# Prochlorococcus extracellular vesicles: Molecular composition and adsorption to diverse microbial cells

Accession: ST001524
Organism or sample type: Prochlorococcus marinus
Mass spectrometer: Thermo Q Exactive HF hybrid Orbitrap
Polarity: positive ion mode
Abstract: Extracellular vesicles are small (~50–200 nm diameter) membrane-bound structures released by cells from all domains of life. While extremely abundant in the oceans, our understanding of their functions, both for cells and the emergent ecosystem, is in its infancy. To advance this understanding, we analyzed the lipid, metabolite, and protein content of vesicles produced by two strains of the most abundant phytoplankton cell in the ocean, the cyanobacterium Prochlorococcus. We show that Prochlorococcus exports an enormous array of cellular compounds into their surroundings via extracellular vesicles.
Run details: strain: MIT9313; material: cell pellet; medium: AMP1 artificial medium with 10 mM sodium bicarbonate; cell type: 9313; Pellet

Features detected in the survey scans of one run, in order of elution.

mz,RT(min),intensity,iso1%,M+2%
123.044,0.04,6.5e5,-,-
127.112,0.04,6.1e5,-,-
125.060,0.04,6.0e5,-,-
149.096,0.04,5.9e5,11,-
143.107,0.04,5.8e5,-,-
160.023,0.04,5.6e5,-,-
141.091,0.04,5.2e5,-,-
131.107,0.04,5.2e5,-,-
153.091,0.04,5.0e5,8,-
139.075,0.04,4.7e5,-,-
163.075,0.04,4.5e5,12,-
169.122,0.04,4.5e5,-,-
143.143,0.04,4.5e5,-,-
299.062,0.04,4.4e5,-,-
137.096,0.04,4.2e5,-,-
149.060,0.04,3.8e5,-,-
157.122,0.04,3.7e5,-,-
159.138,0.04,3.6e5,-,-
151.075,0.04,3.6e5,-,-
133.065,0.04,3.5e5,-,-
147.080,0.04,3.5e5,-,-
167.107,0.04,3.4e5,-,-
155.107,0.04,3.2e5,-,-
141.127,0.04,3.2e5,-,-
104.050,0.04,3.2e5,-,-
135.044,0.04,3.1e5,-,-
111.117,0.04,2.9e5,-,-
155.143,0.04,2.9e5,-,-
165.091,0.04,2.9e5,-,-
163.112,0.04,2.7e5,-,-
167.055,0.04,2.6e5,-,-
125.023,0.04,2.5e5,-,-
129.127,0.04,2.3e5,-,-
117.070,0.04,2.3e5,-,-
161.132,0.04,2.3e5,-,-
167.143,0.04,1.8e5,-,-
175.112,0.04,1.8e5,-,-
169.159,0.04,1.8e5,-,-
129.055,0.04,1.8e5,-,-
133.068,0.04,1.8e5,-,-
